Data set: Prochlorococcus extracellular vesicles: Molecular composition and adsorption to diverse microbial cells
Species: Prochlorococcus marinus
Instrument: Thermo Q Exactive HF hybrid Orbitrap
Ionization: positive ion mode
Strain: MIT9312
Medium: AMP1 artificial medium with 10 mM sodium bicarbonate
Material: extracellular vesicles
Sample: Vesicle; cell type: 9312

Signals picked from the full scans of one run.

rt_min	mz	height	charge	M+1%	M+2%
24.56	422.776	3.0e5	-	-	-
24.56	648.737	3.0e5	-	-	-
24.56	528.740	3.0e5	-	-	-
24.56	290.800	3.0e5	-	-	-
24.56	462.738	2.9e5	-	-	-
24.56	276.824	2.8e5	-	-	-
24.56	176.939	2.5e5	-	-	-
24.56	396.764	2.5e5	-	-	-
24.56	358.809	2.2e5	-	-	-
24.56	472.772	2.1e5	-	-	-
24.56	219.893	2.0e5	-	-	-
24.56	144.077	2.0e5	-	-	-
24.56	268.889	2.0e5	-	-	-
24.56	522.772	2.0e5	-	-	-
24.56	480.773	2.0e5	-	-	-
24.56	586.736	2.0e5	-	-	-
24.56	316.816	1.6e5	-	-	-
24.58	302.842	4.1e5	-	-	-
24.58	252.844	3.8e5	-	-	-
24.58	340.798	3.5e5	-	-	-
24.58	220.890	3.4e5	-	-	-
24.58	356.771	2.6e5	-	-	-
24.58	364.842	2.4e5	-	-	-
24.58	163.133	2.2e5	-	-	-
24.58	358.834	1.8e5	-	-	-
24.58	138.944	1.6e5	-	-	-
24.58	96.045	1.6e5	-	-	-
24.59	161.999	5.8e5	-	-	-
24.59	182.902	4.7e5	-	-	-
24.59	264.886	3.6e5	-	-	-
24.59	300.841	3.5e5	-	-	-
24.59	280.860	3.2e5	-	-	-
24.59	234.869	2.3e5	-	-	-
24.59	176.894	2.1e5	-	-	-
24.59	380.817	2.0e5	-	-	-
24.59	236.832	1.8e5	-	-	-
24.59	95.044	1.8e5	-	-	-
24.59	187.945	1.5e5	-	-	-
24.59	179.093	1.4e5	-	-	-
24.59	94.066	1.4e5	-	-	-
24.61	342.860	4.2e5	-	-	-
24.61	125.082	3.6e5	-	-	-
24.61	152.920	3.1e5	-	-	-
24.61	152.082	2.9e5	-	-	-
24.61	286.868	2.8e5	-	-	-
24.61	344.858	2.8e5	-	-	-
24.61	284.867	2.7e5	-	-	-
24.61	223.116	2.6e5	-	-	-
24.61	154.098	2.1e5	-	-	-
24.61	382.814	1.9e5	-	-	-
24.61	142.098	1.8e5	-	-	-
24.61	86.072	1.8e5	-	-	-
24.61	398.789	1.6e5	-	-	-
24.61	214.850	1.6e5	-	-	-
24.61	354.792	1.5e5	-	-	-
24.61	225.001	1.5e5	-	-	-
24.61	129.066	1.4e5	-	-	-
24.61	139.087	1.2e5	-	-	-
24.61	191.104	1.2e5	-	-	-
24.62	198.876	5.4e5	-	-	-
24.62	137.980	4.7e5	-	-	-
24.62	178.123	4.5e5	-	-	-
24.62	199.949	4.5e5	-	-	-
24.62	90.092	4.1e5	-	-	-
24.62	300.862	3.9e5	-	-	-
24.62	138.066	3.8e5	-	-	-
24.62	219.930	2.8e5	-	-	-
24.62	111.092	2.5e5	-	-	-
24.62	360.832	2.5e5	-	-	-
24.62	126.103	2.5e5	-	-	-
24.62	156.077	1.7e5	-	-	-
24.62	134.071	1.5e5	-	-	-
24.62	376.807	1.3e5	-	-	-
24.62	332.810	1.2e5	-	-	-
24.62	97.040	1.2e5	-	-	-
24.62	376.774	1.1e5	-	-	-
24.62	154.918	1.1e5	-	-	-
24.62	150.103	1.0e5	-	-	-
24.62	245.949	9.2e4	-	-	-
24.62	193.109	9.2e4	-	-	-
24.64	126.066	5.5e5	-	-	-
24.64	87.056	4.7e5	-	-	-
24.64	87.092	4.0e5	-	-	-
24.64	128.118	2.7e5	-	-	-
24.64	149.082	2.7e5	-	-	-
24.64	151.098	2.1e5	-	-	-
24.64	179.007	2.0e5	-	-	-
24.64	84.056	1.9e5	-	-	-
24.64	109.076	1.6e5	-	-	-
24.64	178.903	1.2e5	-	-	-
24.64	226.930	9.1e4	-	-	-
24.64	130.098	8.5e4	-	-	-
24.65	111.056	4.6e5	-	-	-
24.65	136.950	1.5e5	-	-	-
24.65	89.072	1.4e5	-	-	-
24.65	94.546	1.3e5	-	-	-
24.65	104.082	1.3e5	-	-	-
24.65	170.092	1.1e5	-	-	-
24.65	137.071	1.0e5	-	-	-
24.67	238.894	5.4e5	-	-	-
